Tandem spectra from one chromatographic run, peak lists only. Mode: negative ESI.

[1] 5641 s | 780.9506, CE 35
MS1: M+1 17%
269.0966 3 / 280.9268 9
381.1613 8 / 425.4605 3
450.2550 3 / 457.4814 7
470.3102 4 / 479.5798 4
534.3049 5 / 581.0737 15
590.6138 6 / 620.4658 4
631.1179 16 / 636.9360 4
661.9205 3 / 676.6351 8
679.9821 6 / 692.9055 5
695.0856 5 / 705.4362 4
707.6450 6 / 712.3153 6
734.8293 12 / 736.4147 19
747.5216 7 / 762.5427 100
763.5293 6 / 771.4064 6

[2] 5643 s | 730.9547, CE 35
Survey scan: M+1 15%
219.0693 41 / 269.2537 16
281.0671 18 / 331.2704 100
381.1944 13 / 392.7467 20
430.9838 14 / 467.5225 21
468.9519 16 / 480.9696 23
495.4054 23 / 508.4230 11
517.9553 19 / 530.9432 29
555.4708 15 / 583.2781 27
640.5637 25 / 644.0601 13
669.4897 40 / 671.0513 13
684.0112 51 / 685.2063 52
708.0169 33 / 711.3093 12
712.2006 18 / 713.2059 25
714.6677 19 / 715.5462 45

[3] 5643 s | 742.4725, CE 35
277.3446 12 / 280.2664 1
412.3383 20 / 413.2386 3
465.5439 1 / 505.2469 100
506.3608 42 / 680.2127 1
695.9692 1 / 697.9376 2
723.8018 2 / 724.7361 3

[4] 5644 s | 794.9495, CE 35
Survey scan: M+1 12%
313.3129 2 / 420.2189 1
538.5406 3 / 539.4279 1
563.3985 1 / 671.0477 1
722.6357 1 / 730.8854 100
748.3270 16 / 750.9673 3
765.0005 1 / 776.5043 3

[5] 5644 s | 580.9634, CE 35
281.0161 24 / 330.9402 29
339.3680 25 / 351.1083 7
358.8501 8 / 381.1296 27
423.3972 22 / 431.1138 15
440.4487 8 / 464.1481 7
477.2158 10 / 478.6999 8
481.2820 19 / 491.1956 8
493.4445 14 / 494.3983 7
512.7133 24 / 519.3989 34
521.3662 46 / 522.5918 10
534.4044 16 / 536.4328 55
537.3693 49 / 539.8157 9
544.5059 18 / 562.5585 57
563.4833 100 / 564.3640 11

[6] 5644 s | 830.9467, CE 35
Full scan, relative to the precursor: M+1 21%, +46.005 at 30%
315.1352 23 / 331.1577 50
381.1453 34 / 414.9484 38
419.1764 19 / 421.4875 26
481.1160 28 / 497.4655 45
553.1450 100 / 570.2514 14
571.3920 27 / 575.3766 14
577.6287 57 / 630.9971 25
715.6973 33 / 738.8393 19
770.2216 55 / 771.0434 18
772.3577 20 / 784.6470 34
786.3735 30 / 787.2757 12
795.4493 12 / 810.8972 30
812.4776 87 / 813.4017 40
814.2041 22 / 815.3968 17

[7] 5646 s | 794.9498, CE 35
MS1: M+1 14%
340.2161 2 / 420.3855 1
464.2343 1 / 538.4428 2
551.3107 1 / 730.9402 100
748.3817 30 / 749.2616 2
777.3481 3

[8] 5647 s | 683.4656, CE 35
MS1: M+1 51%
253.1312 15 / 255.2841 55
256.1922 13 / 277.3110 100
278.2941 38 / 298.1385 6
402.1653 8 / 423.3859 14
424.4301 8 / 427.1725 9
453.3598 7 / 470.4138 8
552.7342 11 / 571.1398 6
622.5959 19 / 623.4156 13
624.6652 23 / 629.6004 7
637.9883 19 / 638.7634 6
639.6335 9 / 640.6437 11
648.7536 15 / 655.0908 14
665.9545 51 / 666.6776 11
667.6769 6 / 668.5480 6

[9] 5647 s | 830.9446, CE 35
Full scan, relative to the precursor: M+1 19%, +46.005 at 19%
269.1913 22 / 282.1809 37
331.0766 74 / 381.0091 76
432.1062 23 / 469.2605 23
541.2980 100 / 553.2761 77
571.3959 36 / 572.4869 30
575.3148 34 / 576.8732 24
581.1312 46 / 594.4138 31
631.1240 88 / 644.9962 33
663.8343 35 / 715.7840 28
733.9740 47 / 762.2839 43
767.6899 32 / 770.7148 39
782.7017 26 / 784.5035 31
808.1837 49 / 811.0190 41
812.5774 26 / 817.4017 65

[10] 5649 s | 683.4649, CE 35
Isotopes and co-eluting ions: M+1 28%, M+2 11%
255.1992 35 / 277.1885 100
351.7654 4 / 385.0695 9
405.1147 6 / 423.3737 9
429.2020 3 / 431.4340 5
444.8566 4 / 445.5291 5
447.3991 3 / 467.3442 3
519.4969 3 / 552.7168 3
568.8537 4 / 573.5104 3
579.0665 7 / 593.4985 3
603.4013 4 / 606.7376 4
623.6786 5 / 629.3090 4
638.8758 10 / 639.5724 3
643.2682 5 / 655.4736 4
664.4210 17 / 665.4062 13

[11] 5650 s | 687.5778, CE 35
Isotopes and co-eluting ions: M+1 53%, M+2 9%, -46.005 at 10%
244.0222 3 / 427.9937 3
429.1635 1 / 447.2757 2
459.1119 2 / 462.9832 2
499.2998 2 / 506.5336 3
516.9628 3 / 561.3962 2
580.8684 4 / 587.1946 2
592.2382 2 / 605.6707 3
628.3388 2 / 641.2955 2
642.6245 100 / 643.9655 4
644.7442 4 / 651.9189 3
653.6730 2 / 656.5812 4
666.3306 4 / 669.1038 2
670.1660 11 / 670.8656 6
672.0698 7 / 683.0743 3

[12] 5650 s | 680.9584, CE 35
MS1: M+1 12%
250.8074 13 / 269.1034 27
279.2762 15 / 281.1856 30
318.9971 16 / 365.4113 15
369.1375 17 / 421.2109 14
445.3173 10 / 447.3884 22
481.1395 11 / 509.2402 11
526.3953 10 / 528.1723 9
531.1296 11 / 535.1379 9
618.6414 24 / 620.4703 19
634.3064 15 / 635.1834 9
636.6525 23 / 637.5798 10
645.4802 18 / 646.9918 11
655.5591 9 / 661.2510 19
662.5499 100 / 663.3211 26

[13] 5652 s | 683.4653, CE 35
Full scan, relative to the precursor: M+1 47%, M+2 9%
253.3093 17 / 255.3050 50
277.3247 100 / 279.2866 29
381.2268 4 / 423.3819 19
433.1223 5 / 445.3079 7
447.4126 5 / 499.1058 3
509.8176 5 / 523.3605 7
578.9553 5 / 580.4592 6
581.1898 3 / 583.5081 5
607.4750 4 / 617.0071 3
621.5490 4 / 623.4213 4
636.3954 6 / 637.4580 6
643.2398 5 / 645.0258 5
646.8268 8 / 664.1780 5
665.4183 21 / 667.0308 4

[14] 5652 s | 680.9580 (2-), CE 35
219.0878 43 / 279.2826 25
281.0404 32 / 331.1401 82
353.3430 35 / 369.0876 25
380.9788 50 / 419.0606 29
470.6338 21 / 481.3282 46
489.6254 20 / 524.8804 19
565.3320 22 / 577.5240 25
578.2837 20 / 582.4614 23
591.3140 56 / 607.2463 24
620.4465 27 / 621.6326 41
622.4196 21 / 634.7228 53
637.6868 58 / 645.4171 38
661.1128 28 / 662.7200 100
663.6363 29 / 671.3566 52

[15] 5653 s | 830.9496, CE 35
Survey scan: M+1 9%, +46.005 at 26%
241.0269 34 / 255.1960 18
280.8766 36 / 369.0267 36
391.2162 74 / 419.0003 20
485.5809 32 / 500.0123 17
534.1482 18 / 553.5336 36
575.5972 42 / 626.2038 20
631.0743 56 / 645.6579 20
676.4138 44 / 680.9164 17
702.0777 29 / 770.1742 44
776.6462 19 / 786.6398 24
787.9684 19 / 792.6575 22
802.6957 18 / 804.8356 21
810.8497 27 / 812.5505 18
813.6832 100 / 823.7026 30

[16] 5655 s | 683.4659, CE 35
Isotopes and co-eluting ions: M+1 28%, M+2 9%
253.2338 18 / 255.1983 50
277.2286 100 / 279.1752 41
280.1101 4 / 352.8301 3
389.4387 6 / 397.4057 4
415.4567 4 / 421.4481 4
423.4141 13 / 445.3880 3
561.4547 5 / 567.4299 4
579.2903 7 / 581.5491 5
599.9547 3 / 619.0874 6
623.2882 4 / 625.6249 4
637.2905 14 / 639.2500 6
640.3726 3 / 647.1901 6
660.8329 13 / 663.1836 4
664.9371 15 / 665.5654 8

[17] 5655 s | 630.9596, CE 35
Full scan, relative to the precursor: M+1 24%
219.1138 30 / 281.0932 23
331.0278 33 / 361.0195 18
369.1765 17 / 379.0091 17
381.0819 70 / 423.2549 20
431.1737 18 / 464.1726 27
478.2202 17 / 484.6517 13
499.9681 13 / 501.5156 34
509.4242 14 / 517.7952 18
541.3631 20 / 558.5306 34
561.9307 21 / 564.3441 12
571.3331 47 / 584.3121 50
585.5577 26 / 587.7098 14
589.7510 20 / 595.2645 25
611.1065 14 / 613.1170 100

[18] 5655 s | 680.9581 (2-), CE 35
219.0629 22 / 277.4810 12
278.5420 13 / 281.0672 42
319.0960 16 / 331.1790 23
349.0102 11 / 427.0980 20
445.3358 16 / 471.6848 21
490.4689 20 / 538.4757 11
548.9558 20 / 562.4492 11
566.6367 13 / 612.0443 30
618.7021 24 / 619.5534 14
622.9880 26 / 634.5881 22
636.2386 19 / 637.2835 12
644.6419 19 / 662.0704 35
662.7308 100 / 663.3802 99
672.4291 13 / 680.9488 31

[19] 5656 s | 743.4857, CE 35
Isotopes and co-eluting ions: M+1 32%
255.3053 6 / 277.1470 4
278.1450 5 / 280.3054 6
281.3380 2 / 413.2662 6
414.4066 4 / 417.2959 6
473.4602 2 / 485.3384 2
488.3880 4 / 489.8591 3
490.5257 2 / 507.2880 36
508.3643 61 / 509.2632 38
618.2624 2 / 677.2927 2
679.1307 2 / 680.9078 100
698.7813 3 / 701.1107 2
703.7353 4 / 705.4442 2
709.6332 3 / 725.0533 5
727.7337 3 / 728.5686 1

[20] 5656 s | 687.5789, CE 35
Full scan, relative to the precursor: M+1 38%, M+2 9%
282.1147 3 / 286.3111 1
353.1854 1 / 462.2151 7
503.1722 2 / 525.7550 3
545.0383 3 / 559.1586 2
580.9322 5 / 584.5574 1
585.4850 1 / 587.3171 5
588.4487 1 / 610.0496 3
620.2215 2 / 625.5883 1
642.5673 100 / 648.3691 1
649.1557 1 / 670.2455 9
671.3747 11

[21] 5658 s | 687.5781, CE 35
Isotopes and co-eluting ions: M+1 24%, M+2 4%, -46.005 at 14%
254.0587 1 / 281.0861 2
384.2410 1 / 405.2192 3
415.2226 1 / 423.5056 1
461.5281 2 / 463.8617 5
500.4023 2 / 513.4229 2
545.5071 1 / 559.2975 1
568.0690 1 / 602.6381 1
619.4771 1 / 627.2866 4
633.0974 1 / 641.7050 100
643.2680 1 / 656.3554 1
664.0891 2 / 666.9149 2
667.9837 6 / 669.3143 6
671.0130 2 / 671.8643 2
677.4949 2 / 679.8149 1

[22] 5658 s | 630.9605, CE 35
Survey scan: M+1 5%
281.1745 49 / 319.1077 28
331.0070 67 / 350.3038 13
353.2624 13 / 367.2953 26
380.9487 100 / 405.3932 14
431.1024 34 / 489.4271 14
521.3951 15 / 526.3278 15
551.4481 29 / 557.3052 13
559.7036 18 / 567.4677 28
571.3032 22 / 573.0970 15
584.2744 80 / 585.0849 36
587.7252 53 / 594.7277 14
597.5425 14 / 610.9260 20
612.1807 84 / 612.8781 61
613.6074 24 / 615.9704 15

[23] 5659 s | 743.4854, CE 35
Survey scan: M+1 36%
225.0835 2 / 256.2657 3
277.2219 4 / 279.2883 5
412.2746 2 / 413.4883 2
414.2194 3 / 415.2618 3
462.2295 2 / 483.3915 4
489.1250 2 / 490.3779 2
507.5018 35 / 508.4032 49
509.4553 42 / 519.4451 3
529.2337 2 / 601.5428 3
677.6920 5 / 681.0555 100
687.4709 2 / 691.1204 2
700.7512 2 / 716.8436 2
725.1204 4 / 727.5021 8
728.7300 4 / 729.9307 2

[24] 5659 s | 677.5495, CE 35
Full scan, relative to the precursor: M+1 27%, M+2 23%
279.9029 6 / 307.1693 15
347.0523 8 / 387.3751 6
419.3677 7 / 440.3713 7
475.3640 5 / 491.5851 7
524.1141 8 / 545.2934 10
549.7884 9 / 561.3851 11
575.5215 10 / 593.0178 12
596.0510 8 / 603.5287 6
614.2206 6 / 615.7052 21
617.1566 15 / 628.9260 7
630.9277 16 / 632.0875 12
633.9206 31 / 635.1791 8
641.4250 42 / 643.2930 25
655.7463 8 / 659.4821 100

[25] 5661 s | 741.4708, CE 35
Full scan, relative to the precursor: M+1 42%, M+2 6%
226.9208 1 / 277.3024 9
279.3461 5 / 410.2431 1
413.2485 3 / 487.2890 3
505.2765 100 / 695.1926 1
697.3788 2 / 723.5633 2

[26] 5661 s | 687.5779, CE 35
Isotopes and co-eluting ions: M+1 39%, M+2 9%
281.2709 6 / 297.2591 1
355.3343 2 / 499.4115 2
523.2027 2 / 547.6849 1
549.1830 1 / 555.3160 2
566.9875 2 / 583.2520 3
589.0077 1 / 597.7050 1
607.7154 2 / 615.5709 1
618.9280 1 / 619.6283 4
627.1848 1 / 629.5973 3
632.4406 1 / 641.6188 100
645.3339 1 / 649.4827 2
651.0427 2 / 667.1293 2
669.3277 8 / 670.3023 3
671.4005 1 / 678.8361 2

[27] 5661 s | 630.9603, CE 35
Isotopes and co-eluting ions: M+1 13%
219.1802 37 / 256.3134 50
281.1336 40 / 295.1850 14
319.0607 19 / 331.0695 92
355.2150 16 / 380.9709 31
431.2184 15 / 480.8327 20
482.1771 14 / 487.0854 18
493.5971 17 / 505.1751 21
537.5023 22 / 543.6941 14
569.6280 16 / 571.3625 26
583.7457 59 / 584.8137 52
586.1833 68 / 587.5638 94
592.9755 24 / 596.6336 14
598.3243 21 / 611.0427 46
612.5346 100 / 613.5248 54

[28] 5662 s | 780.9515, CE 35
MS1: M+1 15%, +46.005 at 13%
280.8750 8 / 295.2627 7
331.3083 9 / 381.2089 6
399.9943 4 / 431.2997 4
437.0854 5 / 504.2240 13
518.2299 6 / 525.5675 4
526.5054 6 / 548.6973 4
569.2770 4 / 581.1940 9
596.7142 9 / 628.4698 5
633.7796 12 / 640.1834 3
676.7949 5 / 693.5922 4
712.5576 10 / 720.2497 4
736.9743 14 / 755.3349 5
759.6619 4 / 760.9240 5
762.5824 100 / 763.6213 22

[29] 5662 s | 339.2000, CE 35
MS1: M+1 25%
126.9338 1 / 166.9499 2
169.9222 5 / 182.9290 100
184.0606 9 / 197.8721 12
225.0378 1 / 239.0949 6
247.1686 1 / 253.2043 2
254.0260 1 / 255.0449 2
267.1089 4 / 268.1981 2
271.2773 5 / 275.2451 7
277.1785 6 / 279.1957 2
285.2303 2 / 293.1147 2
294.7563 3 / 296.9255 2
303.3408 2 / 311.3016 2
321.2922 49 / 323.2000 1

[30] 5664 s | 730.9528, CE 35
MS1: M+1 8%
219.0648 20 / 281.0507 62
331.1226 53 / 365.2571 16
368.9448 37 / 381.0869 100
430.9813 51 / 433.4142 18
448.4357 15 / 467.3094 21
479.5164 14 / 481.0565 43
491.5531 15 / 531.0576 48
576.5747 22 / 581.1080 48
582.5316 16 / 613.1234 18
639.3486 14 / 684.0934 19
686.6404 29 / 702.3533 37
711.0671 22 / 712.4512 72
713.4322 77 / 714.1887 18
715.0932 20 / 716.9966 13

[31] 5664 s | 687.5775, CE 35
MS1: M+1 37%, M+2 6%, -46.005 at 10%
279.2604 2 / 395.3412 2
396.9865 1 / 429.0463 2
455.1657 2 / 483.7145 3
497.2261 3 / 501.4695 2
563.3426 2 / 568.0855 2
571.7357 1 / 597.1476 3
611.5786 1 / 618.9935 3
625.5682 2 / 627.6465 2
641.5645 100 / 643.4752 1
651.9429 2 / 669.4466 5
671.4182 1 / 672.1180 2
673.4611 1

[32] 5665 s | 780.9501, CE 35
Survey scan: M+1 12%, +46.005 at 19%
269.0710 9 / 281.0817 6
319.0665 4 / 331.0059 5
335.8282 5 / 381.3678 4
396.7928 10 / 430.8378 4
481.3572 5 / 495.6658 4
573.1728 8 / 581.0090 26
590.6462 6 / 657.1343 7
670.3373 5 / 678.2671 5
692.5756 6 / 700.3914 7
706.5568 5 / 717.8615 5
725.0566 11 / 735.0399 11
736.6640 7 / 737.6500 12
750.7000 11 / 761.3154 19
762.5594 100 / 763.5040 43

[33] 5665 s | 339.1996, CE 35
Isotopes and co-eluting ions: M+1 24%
169.9946 2 / 183.0253 100
184.0555 12 / 187.0984 2
196.9791 5 / 198.0142 12
199.0298 2 / 211.1060 2
212.2093 2 / 215.1499 1
239.1668 4 / 239.9591 1
251.1567 4 / 253.1071 6
267.2867 3 / 271.2440 6
272.2404 1 / 275.2582 5
278.2521 1 / 279.2857 3
281.2445 2 / 295.2360 39
296.0480 1 / 311.2866 2
319.1591 1 / 321.2691 66
321.9101 2 / 323.1060 3

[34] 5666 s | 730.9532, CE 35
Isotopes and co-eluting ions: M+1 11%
218.9955 45 / 268.9628 36
281.0242 79 / 323.9352 14
331.1378 43 / 369.2328 47
380.9827 33 / 399.8855 25
431.0881 100 / 468.8987 35
476.5206 32 / 481.0865 27
520.1785 22 / 531.0373 30
581.3581 15 / 626.6017 30
638.9450 19 / 670.1444 14
671.6339 19 / 684.2300 42
686.3280 15 / 690.8954 21
693.3282 36 / 694.1962 16
703.0746 19 / 712.8864 43
713.7269 59 / 715.8243 25

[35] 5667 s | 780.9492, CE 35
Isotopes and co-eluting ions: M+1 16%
268.9412 6 / 281.3051 18
369.0517 4 / 381.0253 16
408.4241 5 / 453.3458 4
478.0805 5 / 481.0297 5
503.0874 5 / 561.3817 4
577.3954 6 / 594.0843 4
612.8900 4 / 630.8851 3
634.9072 4 / 649.6033 8
657.5463 4 / 681.0956 5
717.0518 9 / 718.4135 7
719.8464 7 / 733.8388 19
735.2361 7 / 747.0505 4
752.9081 4 / 760.8303 4
762.4699 100 / 763.1875 4

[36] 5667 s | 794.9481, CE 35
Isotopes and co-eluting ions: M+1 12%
378.9124 1 / 441.3051 1
464.2773 3 / 537.9307 2
731.0057 100 / 748.3314 16
749.0460 3 / 750.7683 1
751.5235 1 / 752.2518 2
766.9397 1 / 775.1203 1
776.3026 2

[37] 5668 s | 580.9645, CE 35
168.9082 10 / 280.9706 35
299.1192 8 / 331.0796 21
339.3627 25 / 368.6905 8
380.9154 14 / 403.2187 12
434.9888 14 / 469.5084 8
483.4807 22 / 494.4661 14
505.3346 10 / 510.3577 13
512.7143 27 / 519.4946 24
521.5726 45 / 523.6027 15
534.1035 15 / 535.2727 21
536.6146 55 / 537.4924 53
545.2791 74 / 552.7900 22
562.5654 100 / 563.4586 96
576.0485 20 / 579.1508 8

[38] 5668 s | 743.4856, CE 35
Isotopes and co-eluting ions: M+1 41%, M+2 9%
281.3430 2 / 299.2849 3
379.7333 2 / 413.1731 2
414.1240 4 / 415.0467 2
416.9774 2 / 437.3707 1
441.4218 2 / 484.3045 1
487.1421 2 / 491.3287 2
507.2511 23 / 508.4136 50
509.3911 21 / 575.9875 4
611.5560 1 / 629.1792 2
643.6866 2 / 680.9974 100
699.0251 3 / 701.3514 6
703.3782 2 / 709.4722 4
724.9894 6 / 727.0972 8
728.0722 2 / 729.4699 2

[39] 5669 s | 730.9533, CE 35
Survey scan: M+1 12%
269.0488 31 / 279.0174 15
281.0945 92 / 331.1250 43
377.1887 24 / 381.0087 15
418.8910 18 / 424.0480 24
429.9680 16 / 430.9704 29
468.9331 10 / 481.0939 12
531.0279 22 / 554.2809 18
556.0947 16 / 580.0616 13
585.9578 16 / 650.0807 10
662.5844 23 / 683.5922 15
684.4957 22 / 685.4549 11
686.7037 12 / 687.7061 12
690.8433 17 / 710.7560 12
712.3143 49 / 713.5301 100

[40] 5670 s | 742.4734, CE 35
278.2479 3 / 368.2446 1
412.2462 19 / 413.1974 2
414.1335 2 / 487.5071 1
505.2983 100 / 506.2862 43
608.2092 1 / 610.0695 1
658.1561 1 / 677.4754 1
696.4102 1 / 697.4561 1
698.8159 2 / 723.9759 1
724.5911 3

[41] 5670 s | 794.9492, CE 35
487.4844 1 / 538.4859 1
539.4404 1 / 678.6334 1
731.0205 100 / 748.5263 23
750.8062 1 / 775.1109 2
776.4339 2 / 777.4667 1

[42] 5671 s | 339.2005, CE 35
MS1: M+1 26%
129.0839 1 / 170.1771 5
183.0585 100 / 183.9812 9
196.0352 1 / 197.0064 3
198.0493 13 / 211.1906 2
225.0907 2 / 235.2557 2
239.0269 4 / 240.0535 1
241.1361 2 / 253.2218 2
265.3149 2 / 267.3255 5
271.2605 5 / 275.2617 12
277.2287 15 / 279.2197 10
293.2804 3 / 295.1907 32
296.0292 1 / 303.3630 2
309.0710 6 / 310.9874 6
321.2519 68 / 322.2774 3

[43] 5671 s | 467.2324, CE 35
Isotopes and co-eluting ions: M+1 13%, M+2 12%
295.2429 1 / 397.8333 1
399.0496 1 / 405.4984 4
407.2817 1 / 409.4911 1
422.4009 2 / 423.4181 4
431.3452 2 / 449.2594 100
450.2386 24 / 451.3283 3

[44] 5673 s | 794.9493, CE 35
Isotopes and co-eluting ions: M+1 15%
420.2315 1 / 463.2457 1
464.3159 2 / 532.9496 1
538.3747 2 / 542.3723 1
709.7326 2 / 730.9861 100
748.5844 13 / 754.8644 1
764.4873 1 / 774.9863 3
777.1007 2

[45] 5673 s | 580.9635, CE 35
255.3183 29 / 269.0825 14
280.9625 31 / 293.9622 17
322.3924 11 / 331.1119 42
379.4022 20 / 381.1052 64
425.2208 23 / 431.0619 21
497.4274 12 / 500.0510 23
518.4979 19 / 519.6034 40
521.5831 80 / 522.3599 18
523.6751 26 / 534.4532 28
535.7659 42 / 536.5748 37
537.4230 49 / 543.1137 14
544.1533 12 / 552.7971 16
561.3267 42 / 562.4725 83
563.4162 100 / 564.2451 16

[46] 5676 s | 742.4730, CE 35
277.1518 10 / 278.3247 2
343.0286 1 / 412.3412 23
413.3067 4 / 484.3159 1
505.3293 100 / 506.3349 39
684.6323 2 / 696.1428 2
697.6867 2 / 723.4387 3
724.4874 3

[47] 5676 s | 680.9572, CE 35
253.1289 32 / 277.2633 12
281.1164 15 / 330.8885 22
369.0324 20 / 380.9651 39
387.9007 13 / 421.2635 13
438.5015 16 / 475.4546 12
481.0584 25 / 505.3471 15
507.2744 12 / 520.3608 14
538.7325 12 / 591.9951 13
602.8964 20 / 619.5690 20
620.8961 12 / 622.4700 18
626.6039 36 / 633.8732 17
634.9081 27 / 636.7158 17
644.5358 24 / 660.9138 23
662.4435 100 / 663.4510 36

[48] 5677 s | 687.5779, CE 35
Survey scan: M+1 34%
281.2255 1 / 333.2521 2
358.0613 2 / 405.4725 1
436.6825 6 / 462.7263 3
467.3380 1 / 490.2674 2
517.4686 1 / 546.5820 2
551.7452 3 / 556.4587 1
558.4157 3 / 564.7984 2
584.4598 1 / 627.7045 3
641.9155 18 / 642.6844 100
643.4926 4 / 644.5206 3
652.3615 2 / 660.4734 3
668.4146 2 / 669.1081 6
670.4952 13 / 671.6395 5
672.7663 1 / 673.4097 2

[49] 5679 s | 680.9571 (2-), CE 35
277.3155 19 / 279.3305 50
280.7606 64 / 312.8420 25
331.0346 34 / 380.9919 31
419.2338 49 / 431.0908 37
434.9625 23 / 439.4238 23
481.0729 32 / 547.5374 18
576.4760 19 / 579.3394 20
606.7150 29 / 618.6294 29
621.8052 26 / 622.5546 27
634.5891 71 / 636.7452 39
637.7650 23 / 639.6166 19
645.3585 28 / 653.0709 21
660.1965 48 / 661.0858 50
662.7836 100 / 663.6494 19

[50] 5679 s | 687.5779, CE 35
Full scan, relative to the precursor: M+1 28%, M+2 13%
255.2103 3 / 387.1648 2
433.2522 3 / 447.3674 1
512.8152 2 / 530.2966 2
537.0240 2 / 545.3704 1
574.3525 1 / 592.4268 1
603.0333 1 / 608.8141 1
612.1938 1 / 620.3828 2
624.2327 1 / 642.6646 100
645.4072 3 / 652.1755 2
655.0286 2 / 657.7834 1
669.5399 3 / 671.3254 2

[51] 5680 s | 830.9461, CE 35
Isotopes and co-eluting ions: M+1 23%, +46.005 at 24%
240.9783 34 / 269.2332 15
314.9988 28 / 331.0438 14
381.1902 35 / 391.2475 34
419.0983 44 / 420.2687 17
431.1104 100 / 450.6567 15
480.9667 22 / 553.3097 33
575.4966 13 / 577.4838 43
580.9699 16 / 595.1469 20
631.0873 26 / 691.0580 15
708.4669 15 / 726.3996 17
740.5845 23 / 770.5655 64
784.8519 57 / 788.0027 28
791.2256 15 / 793.3329 33
812.7406 48 / 813.7403 25

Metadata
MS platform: LTQ-FT (Thermo Fisher Scientific)
Run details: blank injection
Project: LC-MS analysis of parsley
